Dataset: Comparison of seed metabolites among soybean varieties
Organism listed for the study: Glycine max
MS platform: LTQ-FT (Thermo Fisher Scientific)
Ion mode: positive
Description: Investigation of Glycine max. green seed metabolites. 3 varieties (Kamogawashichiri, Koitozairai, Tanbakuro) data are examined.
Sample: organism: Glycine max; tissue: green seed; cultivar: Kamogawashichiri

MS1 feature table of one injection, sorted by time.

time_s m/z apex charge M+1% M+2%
1841 609.320 8.4e2 - - -
1847 1118.690 3.6e3 - - -
1847 485.287 2.1e3 - - -
1847 249.206 1.6e3 - - -
1847 1124.710 1.4e3 - - -
1847 1119.642 1.3e3 - - -
1847 1139.741 1.0e3 - - -
1849 540.612 3.1e3 3 94 -
1849 810.348 1.2e3 - - -
1849 1140.617 8.8e2 - - -
1852 1139.654 6.9e3 1 66 -
1852 811.919 3.3e3 - - -
1852 551.853 1.8e3 - - -
1852 304.634 1.8e3 - - -
1852 1124.737 1.1e3 - - -
1854 974.668 3.0e3 - - -
1854 1118.815 2.1e3 - - -
1854 810.326 1.4e3 - - -
1854 1139.700 1.1e3 1 53 -
1857 1045.485 3.4e3 1 53 -
1857 974.919 2.6e3 - - -
1857 810.462 1.7e3 - - -
1857 1104.710 1.3e3 - - -
1857 626.279 1.3e3 - - -
1857 188.017 1.1e3 - - -
1857 810.483 1.1e3 - - -
1857 379.046 9.8e2 - - -
1862 378.015 2.0e3 - - -
1862 540.614 1.9e3 - - -
1865 391.286 1.3e3 - - -
1865 1043.467 1.2e3 - - -
1865 1139.561 9.0e2 - - -
1868 1015.477 6.8e3 - - -
1868 1032.575 3.1e3 1 63 -
1868 1131.562 2.5e3 - - -
1868 974.417 2.2e3 - - -
1868 810.394 1.5e3 - - -
1868 974.900 1.1e3 - - -
1868 469.363 1.0e3 - - -
1871 975.666 1.3e3 - - -
1871 377.033 1.0e3 - - -
1873 957.508 3.3e3 - - -
1873 376.019 2.3e3 - - -
1873 1119.781 1.4e3 - - -
1873 609.215 9.4e2 - - -
1873 811.385 8.3e2 - - -
1876 975.170 2.8e3 - - -
1876 975.420 2.4e3 - - -
1876 1118.636 1.7e3 - - -
1876 609.242 1.5e3 - - -
1876 810.827 1.3e3 - - -
1876 810.850 9.8e2 - - -
1879 1085.555 5.1e3 1 64 -
1879 715.556 4.7e3 - - -
1879 1132.739 2.3e3 1 74 -
1879 1102.581 1.2e3 - - -
1881 564.338 4.1e3 - - -
1881 377.041 2.0e3 - - -
1881 1141.659 1.9e3 - - -
1881 1121.732 1.4e3 - - -
1881 1146.753 8.6e2 - - -
1884 927.496 7.3e3 1 55 -
1884 469.354 3.8e3 - - -
1884 810.397 2.2e3 - - -
1884 1139.614 1.6e3 - - -
1884 743.488 1.6e3 - - -
1884 714.484 1.2e3 - - -
1887 378.015 2.8e3 - - -
1887 529.300 2.3e3 - - -
1887 405.197 1.2e3 - - -
1887 380.011 9.0e2 - - -
1889 552.330 5.8e3 - - -
1889 930.542 4.8e3 1 47 -
1889 456.745 4.1e3 - - -
1889 635.416 2.3e3 - - -
1891 913.552 7.6e3 1 38 16
1891 914.484 3.9e3 - - -
1891 913.609 3.2e3 - - -
1891 534.319 2.8e3 - - -
1896 134.540 7.7e3 - - -
1896 644.111 5.7e3 1 39 -
1896 270.079 5.0e3 - - -
1896 644.083 1.8e3 - - -
1896 380.042 1.2e3 - - -
1896 376.013 1.1e3 - - -
1898 268.573 4.8e3 - - -
1898 268.575 4.4e3 - - -
1898 1494.686 2.7e3 - - -
1898 645.115 2.7e3 - - -
1898 134.538 2.6e3 - - -
1898 644.142 2.2e3 - - -
1898 134.538 2.1e3 - - -
1898 877.409 2.1e3 - - -
1898 134.541 2.0e3 - - -
1898 646.126 1.9e3 - - -
1898 1139.701 1.8e3 - - -
1898 646.138 1.7e3 - - -
1898 625.249 1.6e3 - - -
1898 646.079 1.5e3 - - -
1898 1124.744 1.1e3 - - -
1900 134.539 7.5e3 - - -
1900 269.068 3.5e3 - - -
1900 503.254 2.7e3 - - -
1900 269.064 1.9e3 - - -
1900 134.537 1.3e3 - - -
1902 1123.677 6.7e3 1 69 29
1902 893.350 2.8e3 - - -
1902 378.016 2.3e3 - - -
1902 1124.710 2.1e3 - - -
1906 540.611 2.9e3 - - -
1911 1061.556 6.1e3 - - -
1911 378.029 2.2e3 - - -
1911 609.266 1.8e3 - - -
1911 378.050 1.2e3 - - -
1913 941.550 4.3e3 1 65 -
1913 714.504 9.3e2 - - -
1916 1085.411 4.8e3 1 70 54
1916 542.749 1.8e3 - - -
1916 470.741 1.8e3 - - -
1916 542.801 1.6e3 - - -
1916 1101.642 1.1e3 - - -
1918 542.779 6.0e3 2 52 -
1918 542.730 3.1e3 2 60 -
1918 378.016 2.8e3 - - -
1918 398.724 2.7e3 - - -
1918 542.740 2.5e3 - - -
1918 542.787 2.5e3 - - -
1918 552.329 2.2e3 - - -
1918 542.720 2.1e3 - - -
1918 1085.223 2.0e3 2 102 -
1918 1085.256 2.0e3 2 99 -
1918 361.835 1.8e3 - - -
1918 1086.725 1.8e3 - - -
1918 361.839 1.7e3 - - -
1918 1086.759 1.6e3 - - -
1918 1086.060 1.6e3 - - -
1918 610.259 1.3e3 - - -
1918 810.826 1.1e3 - - -
1918 1086.320 1.1e3 - - -
1918 1102.535 9.8e2 - - -
1920 1085.683 4.9e3 - - -
1920 398.730 2.6e3 - - -
1920 1087.685 1.8e3 - - -
1920 361.860 1.3e3 - - -
1920 398.735 1.1e3 - - -
1920 1119.641 1.0e3 - - -
1922 543.304 1.6e3 - - -
1922 1085.337 1.5e3 - - -
1922 304.634 1.2e3 - - -
1922 1102.579 1.0e3 - - -
1924 376.018 2.7e3 - - -
1924 1056.547 1.9e3 - - -
1924 810.326 1.4e3 - - -
1924 1086.798 1.3e3 - - -
1924 810.851 1.2e3 - - -
1926 1155.559 3.9e3 - - -
1926 316.277 2.5e3 - - -
1926 376.048 1.8e3 - - -
1926 743.486 1.8e3 - - -
1926 316.275 1.7e3 - - -
1926 811.444 8.9e2 - - -
1926 379.048 8.6e2 - - -
1929 316.286 4.3e3 - - -
1929 974.920 3.2e3 - - -
1929 316.289 1.9e3 - - -
1931 522.355 3.1e3 - - -
1931 540.613 2.2e3 3 153 -
1931 715.506 1.0e3 - - -
1934 610.284 7.1e3 - - -
1934 1139.654 5.9e3 1 59 29
1934 236.184 2.3e3 - - -
1934 1132.738 2.2e3 1 69 -
1934 714.519 2.0e3 1 49 -
1934 1118.774 2.0e3 - - -
1934 551.352 1.7e3 - - -
1934 810.962 1.1e3 - - -
1936 883.469 6.3e3 - - -
1936 609.269 1.5e3 - - -
1936 610.233 1.3e3 - - -
1936 714.574 1.2e3 - - -
1939 869.490 7.7e3 - - -
1939 1118.642 3.4e3 - - -
1939 625.251 8.9e2 - - -
1941 1117.545 5.8e3 - - -
1941 379.038 4.0e3 - - -
1941 1118.687 3.5e3 - - -
1941 1101.578 1.5e3 - - -
1941 304.641 1.3e3 - - -
1941 304.638 1.3e3 - - -
1944 1056.576 6.7e3 1 72 -
1944 1039.602 3.8e3 3 236 -
1944 908.565 1.3e3 - - -
1944 380.023 1.3e3 - - -
1947 1040.116 6.4e3 3 112 -
1947 900.499 5.0e3 - - -
1947 1040.946 3.3e3 - - -
1947 907.538 2.9e3 - - -
1947 1040.644 2.8e3 - - -
1947 1040.144 2.8e3 3 265 -
1947 966.519 2.7e3 2 154 -
1947 1040.174 2.5e3 - - -
1947 907.450 2.0e3 - - -
1947 377.041 1.9e3 - - -
1947 382.029 1.6e3 - - -
1950 743.437 7.9e3 1 48 -
1950 1039.617 6.8e3 3 132 -
1950 773.148 6.5e3 - - -
1950 889.495 3.6e3 - - -
1950 907.480 3.6e3 - - -
1950 732.477 3.1e3 - - -
1950 761.472 2.3e3 - - -
1950 1041.581 2.1e3 - - -
1950 1039.335 2.0e3 3 173 -
1950 1056.622 1.9e3 - - -
1950 1041.004 1.5e3 - - -
1953 772.946 4.1e3 - - -
1953 973.529 2.3e3 2 158 -
1953 380.038 1.9e3 - - -
1953 907.563 1.8e3 - - -
1953 784.726 1.7e3 - - -
1955 966.182 7.6e3 - - -
1955 980.188 5.4e3 - - -
1955 773.548 5.0e3 - - -
1955 773.950 3.4e3 - - -
1955 965.932 3.1e3 - - -
1955 784.511 2.8e3 - - -
1955 980.660 2.7e3 - - -
1955 378.016 2.4e3 - - -
1955 784.776 2.3e3 - - -
1955 761.410 1.5e3 - - -
1955 188.017 9.0e2 - - -
1958 785.354 6.6e3 - - -
1958 1070.207 1.9e3 - - -
1958 1069.096 1.3e3 - - -
1961 534.723 3.2e3 - - -
1961 1070.278 2.1e3 - - -
1961 1070.795 1.8e3 - - -
1961 1070.175 1.3e3 - - -
1963 534.783 7.8e3 - - -
1963 1073.573 4.7e3 - - -
1963 1072.456 2.4e3 - - -
1963 535.296 2.2e3 - - -
1963 1072.417 1.7e3 - - -
1963 1071.698 1.7e3 - - -
1963 1070.239 1.6e3 - - -
1963 356.497 1.5e3 - - -
1963 923.416 1.2e3 - - -
1963 356.514 9.9e2 - - -
1963 380.042 9.6e2 - - -
1963 1102.535 9.6e2 - - -
1965 923.474 5.8e3 - - -
1965 923.444 4.3e3 1 52 -
1965 535.278 2.6e3 - - -
1965 1215.613 1.8e3 - - -
1965 356.505 1.6e3 - - -
1965 461.744 1.1e3 - - -
1967 1070.663 5.7e3 - - -
1967 534.802 3.5e3 2 59 -
1967 356.509 2.4e3 - - -
1967 1072.494 2.3e3 - - -
1967 461.737 2.2e3 - - -
1967 461.750 1.9e3 - - -
1967 1069.146 1.6e3 - - -
1967 535.314 1.4e3 - - -
1967 356.493 1.1e3 - - -
1969 1069.692 7.6e3 1 59 -
1969 535.285 4.0e3 - - -
1969 534.794 3.6e3 - - -
1969 1069.760 3.1e3 1 66 -
1969 923.585 1.5e3 - - -
1969 461.756 1.0e3 - - -
1969 534.694 8.3e2 - - -
1971 1069.343 6.6e3 1 48 22
1971 1069.314 4.7e3 3 226 -
1971 534.734 4.6e3 2 63 -
1971 1070.378 3.8e3 - - -
1971 534.726 3.4e3 2 70 -
1971 1070.315 3.4e3 - - -
1971 1069.174 2.5e3 - - -
1971 356.501 2.0e3 3 60 -
1973 534.771 8.2e3 2 45 -
1973 228.196 3.6e3 - - -
1973 1212.974 3.5e3 - - -
1973 534.752 3.3e3 - - -
1973 379.038 3.3e3 - - -
1973 1069.207 2.3e3 - - -
1973 767.457 2.1e3 - - -
1975 1212.777 4.4e3 - - -
1975 378.015 2.7e3 - - -
1975 380.027 1.1e3 - - -
1977 1212.578 5.3e3 - - -
1977 1212.375 4.5e3 - - -
1977 609.296 3.1e3 - - -
1977 266.232 1.8e3 - - -
1977 810.889 1.3e3 - - -
1979 998.463 5.1e3 - - -
1979 1212.172 4.5e3 - - -
1979 1247.585 4.2e3 2 107 -
1979 980.408 3.2e3 - - -
1981 1055.544 8.0e3 - - -
1981 1030.719 4.7e3 - - -
1981 1247.829 4.6e3 2 93 -
1981 1233.571 2.5e3 - - -
1981 392.472 2.4e3 - - -
1981 966.250 2.3e3 - - -
1981 980.054 1.8e3 - - -
1981 785.290 1.6e3 - - -
1984 998.664 3.6e3 - - -
1984 1307.922 3.2e3 - - -
1984 376.018 3.0e3 - - -
1984 785.090 2.5e3 - - -
1984 966.559 1.6e3 - - -
1986 784.536 5.6e3 - - -
1986 784.377 3.4e3 - - -
1986 1123.678 2.7e3 - - -
1986 966.872 2.3e3 - - -
1986 980.592 2.1e3 - - -
1986 784.638 2.1e3 - - -
1986 980.340 2.0e3 - - -
1986 773.910 1.9e3 - - -
1986 810.441 1.8e3 - - -
1986 773.666 1.6e3 - - -
1988 679.326 7.6e3 - - -
1988 980.374 4.8e3 - - -
1988 392.371 3.9e3 - - -
1988 966.224 3.4e3 - - -
1988 785.379 3.1e3 - - -
1988 609.307 3.0e3 - - -
1988 785.066 2.9e3 - - -
1988 392.378 2.8e3 - - -
1988 381.036 2.5e3 - - -
1988 773.066 2.5e3 - - -
1988 966.404 2.5e3 - - -
1988 609.228 2.1e3 - - -
1988 380.039 1.5e3 - - -
1990 980.474 7.2e3 1 35 -
1990 784.577 6.9e3 3 112 -
1990 1139.655 5.3e3 - - -
1990 824.576 4.6e3 - - -
1990 784.468 4.2e3 3 165 -
1990 980.756 4.2e3 - - -
1990 359.749 4.0e3 - - -
1990 609.255 3.9e3 - - -
1990 359.745 3.2e3 - - -
1990 966.652 2.7e3 - - -
1990 773.087 2.6e3 - - -
1990 714.482 2.5e3 - - -
1990 304.634 2.0e3 - - -
1990 304.639 1.8e3 - - -
1990 772.991 1.6e3 - - -
1992 980.724 7.2e3 - - -
1992 784.596 5.7e3 3 139 -
1992 269.812 4.1e3 - - -
1992 784.490 3.6e3 3 79 -
1992 539.610 3.5e3 - - -
1992 784.667 3.5e3 3 218 -
1992 392.266 3.2e3 - - -
1992 784.396 3.1e3 - - -
1992 1308.256 2.7e3 - - -
1992 772.975 2.5e3 3 168 -
1992 785.579 2.4e3 - - -
1992 785.597 2.3e3 - - -
1992 490.455 2.2e3 - - -
1992 490.346 2.0e3 - - -
1992 784.648 1.9e3 - - -
1992 784.417 1.8e3 - - -
1992 784.452 1.7e3 - - -
1995 784.977 8.3e3 - - -
1995 981.942 6.2e3 - - -
1995 824.977 4.8e3 - - -
1995 981.161 4.3e3 - - -
1995 1030.969 3.9e3 - - -
1995 773.574 3.9e3 - - -
1995 966.726 2.7e3 - - -
1995 785.218 2.1e3 - - -
1995 609.242 1.7e3 - - -
1997 824.776 6.2e3 - - -
1997 1031.220 4.3e3 - - -
1997 1025.535 4.0e3 - - -
1997 392.271 3.2e3 - - -
1997 784.851 3.0e3 3 175 -
1997 1030.218 3.0e3 - - -
1997 966.120 2.9e3 2 99 -
1997 784.676 2.4e3 - - -
1997 773.524 2.3e3 - - -
1999 907.506 5.1e3 - - -
1999 1306.919 4.7e3 - - -
1999 784.867 4.3e3 - - -
1999 966.370 4.0e3 - - -
1999 966.475 3.6e3 - - -
1999 825.176 3.5e3 - - -
1999 1140.658 3.1e3 - - -
1999 980.534 2.5e3 3 195 -
1999 609.266 2.4e3 - - -
1999 469.353 2.4e3 - - -
1999 980.306 2.2e3 2 83 -
1999 376.048 2.0e3 - - -
1999 392.567 1.9e3 - - -
1999 1101.574 1.6e3 - - -
1999 772.865 1.5e3 - - -
